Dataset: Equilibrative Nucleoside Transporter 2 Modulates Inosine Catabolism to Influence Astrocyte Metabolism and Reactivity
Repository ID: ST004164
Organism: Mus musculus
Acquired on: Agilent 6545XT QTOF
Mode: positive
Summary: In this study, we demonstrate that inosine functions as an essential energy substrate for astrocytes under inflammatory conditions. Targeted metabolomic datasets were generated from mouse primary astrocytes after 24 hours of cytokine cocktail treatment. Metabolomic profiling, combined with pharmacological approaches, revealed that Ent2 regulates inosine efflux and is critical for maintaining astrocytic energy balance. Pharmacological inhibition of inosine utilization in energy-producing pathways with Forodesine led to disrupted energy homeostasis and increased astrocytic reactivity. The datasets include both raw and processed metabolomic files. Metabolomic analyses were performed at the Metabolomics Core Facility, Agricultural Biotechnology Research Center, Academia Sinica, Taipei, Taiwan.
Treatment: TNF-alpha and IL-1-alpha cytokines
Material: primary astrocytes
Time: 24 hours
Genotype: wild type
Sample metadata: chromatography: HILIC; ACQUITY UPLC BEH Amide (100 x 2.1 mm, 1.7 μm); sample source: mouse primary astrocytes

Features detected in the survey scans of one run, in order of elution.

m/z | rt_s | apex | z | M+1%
370.752 | 241 | 3.1e2 | - | -
260.944 | 241 | 3.0e2 | - | -
86.060 | 241 | 1.3e3 | - | -
101.071 | 241 | 6.8e2 | - | -
162.113 | 241 | 4.3e2 | - | -
239.223 | 241 | 2.4e2 | - | -
69.034 | 242 | 5.0e2 | - | -
88.022 | 242 | 3.5e2 | - | -
108.080 | 242 | 3.0e2 | - | -
136.062 | 242 | 1.3e3 | - | -
101.060 | 242 | 7.0e2 | - | -
134.027 | 242 | 6.4e2 | - | -
95.060 | 243 | 4.1e2 | - | -
104.071 | 243 | 4.0e2 | - | -
199.199 | 244 | 3.7e2 | - | -
286.212 | 244 | 2.9e2 | - | -
441.089 | 246 | 7.5e2 | - | -
240.099 | 246 | 8.7e2 | - | -
71.073 | 246 | 6.5e2 | - | -
262.103 | 246 | 6.2e2 | - | -
230.922 | 247 | 1.4e3 | - | -
322.062 | 247 | 1.3e3 | - | -
384.065 | 247 | 1.3e3 | - | -
399.043 | 247 | 1.2e3 | - | -
252.904 | 247 | 6.8e2 | - | -
794.294 | 247 | 5.2e2 | - | -
321.065 | 247 | 3.4e2 | - | -
545.180 | 247 | 3.3e2 | - | -
352.860 | 247 | 2.6e2 | - | -
426.112 | 247 | 1.2e3 | - | -
403.134 | 247 | 1.1e3 | - | -
214.948 | 247 | 9.6e2 | - | -
306.088 | 247 | 5.4e2 | - | -
561.152 | 247 | 5.1e2 | - | -
383.069 | 247 | 4.4e2 | - | -
522.201 | 247 | 4.4e2 | - | -
268.877 | 247 | 4.3e2 | - | -
336.087 | 248 | 1.1e3 | - | -
80.974 | 248 | 1.0e3 | - | -
344.073 | 248 | 3.3e2 | - | -
422.749 | 250 | 3.2e2 | - | -
300.812 | 250 | 3.3e2 | - | -
129.101 | 250 | 3.0e2 | - | -
172.181 | 251 | 1.3e3 | - | -
210.196 | 251 | 6.2e2 | - | -
269.233 | 251 | 1.2e3 | - | -
356.777 | 251 | 2.4e2 | - | -
276.191 | 252 | 1.1e3 | - | -
228.927 | 252 | 5.4e2 | - | -
124.087 | 252 | 7.8e2 | - | -
100.075 | 252 | 6.5e2 | - | -
102.091 | 252 | 4.9e2 | - | -
125.071 | 252 | 4.2e2 | - | -
465.333 | 252 | 2.8e2 | - | -
244.902 | 253 | 6.2e2 | - | -
429.239 | 253 | 3.6e2 | - | -
200.912 | 253 | 3.2e2 | - | -
103.123 | 253 | 4.0e2 | - | -
123.055 | 253 | 3.4e2 | - | -
149.024 | 253 | 3.1e2 | - | -
128.126 | 254 | 1.0e3 | - | -
437.302 | 254 | 4.6e2 | - | -
169.133 | 254 | 4.4e2 | - | -
463.317 | 254 | 3.9e2 | - | -
143.154 | 254 | 9.8e2 | - | -
261.053 | 255 | 1.0e3 | - | -
121.065 | 255 | 2.8e2 | - | -
358.216 | 255 | 8.2e2 | - | -
560.089 | 255 | 5.8e2 | - | -
213.207 | 256 | 5.2e2 | - | -
276.000 | 256 | 5.2e2 | - | -
184.180 | 256 | 4.6e2 | - | -
291.974 | 256 | 6.4e2 | - | -
195.003 | 256 | 5.1e2 | - | -
87.100 | 257 | 2.8e2 | - | -
422.749 | 257 | 3.1e2 | - | -
95.086 | 258 | 3.3e2 | - | -
99.099 | 258 | 6.7e2 | - | -
438.722 | 258 | 3.6e2 | - | -
103.955 | 258 | 3.4e2 | - | -
157.169 | 258 | 3.0e2 | - | -
476.716 | 259 | 4.5e2 | - | -
176.037 | 259 | 3.1e2 | - | -
460.743 | 259 | 2.9e2 | - | -
405.208 | 259 | 9.6e2 | - | -
73.085 | 259 | 8.2e2 | - | -
322.106 | 259 | 5.5e2 | - | -
79.054 | 259 | 3.7e2 | - | -
354.779 | 260 | 9.2e2 | - | -
122.097 | 260 | 3.5e2 | - | -
256.249 | 260 | 3.0e2 | - | -
200.095 | 260 | 3.2e2 | - | -
75.092 | 260 | 3.0e2 | - | -
322.831 | 261 | 4.3e2 | - | -
588.189 | 262 | 5.1e2 | - | -
266.864 | 262 | 3.2e2 | - | -
113.115 | 263 | 8.2e2 | - | -
381.079 | 263 | 8.1e2 | - | -
314.786 | 264 | 4.8e2 | - | -
103.123 | 264 | 3.3e2 | - | -
542.690 | 264 | 2.6e2 | - | -
300.811 | 264 | 3.9e2 | - | -
356.777 | 264 | 3.5e2 | - | -
436.724 | 265 | 7.2e2 | - | -
96.080 | 265 | 1.4e3 | - | -
186.197 | 266 | 5.8e2 | - | -
370.752 | 266 | 4.1e2 | - | -
239.223 | 266 | 2.9e2 | - | -
103.955 | 266 | 3.7e2 | - | -
152.070 | 266 | 2.6e2 | - | -
199.199 | 267 | 3.6e2 | - | -
259.184 | 268 | 3.7e2 | - | -
88.039 | 268 | 3.6e2 | - | -
79.054 | 268 | 3.4e2 | - | -
113.060 | 268 | 3.3e2 | - | -
202.180 | 269 | 4.4e2 | - | -
109.101 | 269 | 3.3e2 | - | -
215.138 | 269 | 6.1e2 | - | -
499.009 | 269 | 4.8e2 | - | -
429.239 | 269 | 4.2e2 | - | -
483.035 | 269 | 3.7e2 | - | -
465.332 | 269 | 3.0e2 | - | -
260.069 | 270 | 1.3e3 | - | -
496.995 | 270 | 7.7e2 | - | -
392.057 | 270 | 4.6e2 | - | -
358.052 | 270 | 4.0e2 | - | -
219.025 | 270 | 3.9e2 | - | -
481.021 | 270 | 9.5e2 | - | -
262.128 | 270 | 9.0e2 | - | -
292.041 | 270 | 7.0e2 | - | -
296.065 | 270 | 4.9e2 | - | -
518.977 | 271 | 5.3e2 | - | -
534.950 | 271 | 4.0e2 | - | -
121.102 | 271 | 3.4e2 | - | -
430.963 | 272 | 1.2e3 | - | -
414.988 | 272 | 7.5e2 | - | -
241.129 | 272 | 6.9e2 | - | -
113.023 | 272 | 5.3e2 | - | -
57.034 | 272 | 4.6e2 | - | -
296.116 | 272 | 4.3e2 | - | -
446.936 | 272 | 8.5e2 | - | -
468.918 | 272 | 8.0e2 | - | -
207.998 | 272 | 6.5e2 | - | -
452.944 | 272 | 5.3e2 | - | -
637.952 | 272 | 4.3e2 | - | -
229.980 | 273 | 8.7e2 | - | -
140.126 | 273 | 6.4e2 | - | -
263.925 | 273 | 4.2e2 | - | -
129.102 | 273 | 5.2e2 | - | -
301.920 | 273 | 3.4e2 | - | -
109.101 | 274 | 3.5e2 | - | -
78.984 | 274 | 2.7e2 | - | -
420.750 | 275 | 4.1e2 | - | -
79.054 | 275 | 3.8e2 | - | -
90.110 | 275 | 3.6e2 | - | -
75.092 | 275 | 2.4e2 | - | -
298.813 | 275 | 5.6e2 | - | -
282.839 | 275 | 5.6e2 | - | -
354.778 | 275 | 4.8e2 | - | -
338.806 | 275 | 4.6e2 | - | -
100.076 | 275 | 3.8e2 | - | -
121.101 | 275 | 3.5e2 | - | -
436.724 | 275 | 3.4e2 | - | -
165.054 | 276 | 3.5e2 | - | -
157.169 | 276 | 3.5e2 | - | -
139.095 | 277 | 3.4e2 | - | -
347.084 | 278 | 5.9e2 | - | -
440.887 | 278 | 5.0e2 | - | -
402.930 | 278 | 4.8e2 | - | -
424.913 | 278 | 4.3e2 | - | -
209.956 | 279 | 8.3e2 | - | -
88.039 | 279 | 6.4e2 | - | -
74.024 | 279 | 5.5e2 | - | -
193.982 | 279 | 2.7e2 | - | -
215.964 | 279 | 8.5e2 | - | -
181.109 | 280 | 8.7e2 | - | -
210.087 | 280 | 6.2e2 | - | -
198.087 | 280 | 5.3e2 | - | -
55.054 | 281 | 6.2e2 | - | -
162.076 | 281 | 5.5e2 | - | -
95.060 | 281 | 5.1e2 | - | -
124.076 | 281 | 3.8e2 | - | -
111.079 | 282 | 4.4e2 | - | -
229.229 | 282 | 2.8e2 | - | -
156.102 | 283 | 9.5e2 | - | -
245.113 | 283 | 8.5e2 | - | -
139.075 | 283 | 4.4e2 | - | -
98.975 | 283 | 6.8e2 | - | -
99.044 | 283 | 3.8e2 | - | -
112.076 | 283 | 3.3e2 | - | -
239.222 | 284 | 3.0e2 | - | -
121.064 | 285 | 3.9e2 | - | -
314.786 | 285 | 3.3e2 | - | -
102.056 | 285 | 3.0e2 | - | -
298.813 | 286 | 8.9e2 | - | -
420.750 | 286 | 5.1e2 | - | -
75.092 | 286 | 3.5e2 | - | -
90.935 | 286 | 2.3e2 | - | -
130.050 | 287 | 3.2e2 | - | -
101.060 | 287 | 2.8e2 | - | -
